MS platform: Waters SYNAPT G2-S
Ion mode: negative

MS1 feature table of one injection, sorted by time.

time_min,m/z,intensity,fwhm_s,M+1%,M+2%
6.47,686.140,4.3e2,5,-,-
6.47,321.613,4.1e2,8,-,-
6.47,276.127,3.1e2,9,-,-
6.47,543.048,2.8e2,10,-,-
6.49,215.128,2.4e3,5,-,-
6.49,245.048,2.3e3,8,-,-
6.49,388.180,9.9e2,6,-,-
6.49,456.968,6.9e2,11,-,-
6.49,358.999,6.7e2,9,-,-
6.49,389.031,6.4e2,15,37,-
6.49,236.005,4.2e2,12,-,-
6.49,321.728,3.3e2,12,-,-
6.49,555.041,3.0e2,13,-,-
6.49,412.208,2.9e2,7,-,-
6.51,427.197,3.0e3,5,23,-
6.51,285.040,1.9e3,8,-,-
6.51,255.160,1.2e3,5,-,-
6.51,196.097,8.4e2,4,-,-
6.51,201.023,8.2e2,8,-,-
6.51,268.156,6.9e2,3,-,-
6.51,274.111,5.6e2,6,-,-
6.52,256.155,3.1e3,4,-,-
6.52,319.049,2.8e3,11,16,-
6.52,385.186,1.2e3,8,-,-
6.52,345.148,1.0e3,5,-,-
6.52,299.056,9.6e2,12,-,-
6.52,295.155,9.0e2,6,-,-
6.52,313.164,4.9e2,21,-,-
6.52,315.181,4.3e2,12,-,-
6.52,318.138,3.4e2,5,-,-
6.54,467.192,3.4e3,3,-,-
6.54,270.171,3.0e3,4,22,-
6.54,419.229,1.9e3,5,-,-
6.54,397.148,8.7e2,9,-,-
6.54,437.179,7.0e2,4,-,-
6.54,239.092,6.4e2,11,-,-
6.54,181.123,6.2e2,8,-,-
6.54,323.141,5.4e2,6,-,-
6.54,373.186,5.1e2,12,-,-
6.54,371.206,3.1e2,6,-,-
6.56,153.019,6.1e2,44,-,-
6.56,359.166,5.8e2,3,-,-
6.56,465.215,3.7e2,11,-,-
6.58,403.233,2.7e3,5,19,-
6.58,483.224,6.8e2,12,-,-
6.58,499.176,5.3e2,8,-,-
6.58,279.160,4.1e2,13,-,-
6.58,279.000,3.1e2,18,-,-
6.58,348.184,3.0e2,7,-,-
6.58,693.038,2.9e2,8,-,-
6.58,310.167,2.9e2,18,-,-
6.58,165.055,2.5e2,6,-,-
6.59,317.160,4.3e3,5,-,-
6.59,413.218,4.1e3,5,20,-
6.59,199.133,3.3e3,5,-,-
6.59,149.060,2.5e3,11,10,-
6.59,162.022,2.0e3,5,-,-
6.59,316.122,1.4e3,5,-,-
6.59,193.035,1.3e3,8,-,-
6.59,451.159,9.4e2,8,-,-
6.59,369.123,8.5e2,9,-,-
6.62,356.154,2.0e3,7,-,-
6.62,225.113,2.0e3,6,-,-
6.62,425.181,1.7e3,7,-,-
6.62,183.138,1.2e3,5,-,-
6.62,266.141,1.0e3,11,-,-
6.62,406.192,8.9e2,6,-,-
6.62,251.129,7.2e2,5,-,-
6.62,314.106,4.9e2,8,-,-
6.62,460.254,4.7e2,8,-,-
6.62,233.095,3.9e2,16,-,-
6.62,443.191,3.9e2,14,-,-
6.62,423.203,3.4e2,10,-,-
6.62,339.182,3.0e2,25,-,-
6.62,521.166,2.9e2,9,-,-
6.64,270.171,2.7e3,6,-,-
6.64,327.217,2.1e3,5,-,-
6.64,513.141,1.3e3,5,-,-
6.64,387.167,6.4e2,7,-,-
6.64,404.174,6.4e2,18,-,-
6.64,451.199,4.5e2,14,-,-
6.64,283.191,4.3e2,11,-,-
6.64,358.135,4.2e2,9,-,-
6.64,367.215,4.2e2,18,-,-
6.64,445.244,2.7e2,19,-,-
6.64,251.090,2.5e2,6,-,-
6.66,271.155,1.4e3,6,-,-
6.66,307.031,1.2e3,11,17,-
6.66,377.156,1.1e3,6,-,-
6.66,468.951,1.0e3,14,-,-
6.66,361.166,2.4e2,14,-,-
6.66,325.202,2.2e2,11,-,-
6.67,346.169,1.6e3,6,22,-
6.67,157.123,1.5e3,4,-,-
6.67,120.996,8.8e2,5,-,-
6.67,275.095,7.5e2,6,-,-
6.67,217.018,7.4e2,11,-,-
6.67,365.160,7.0e2,9,-,-
6.67,209.119,6.4e2,7,-,-
6.67,155.107,5.2e2,4,-,-
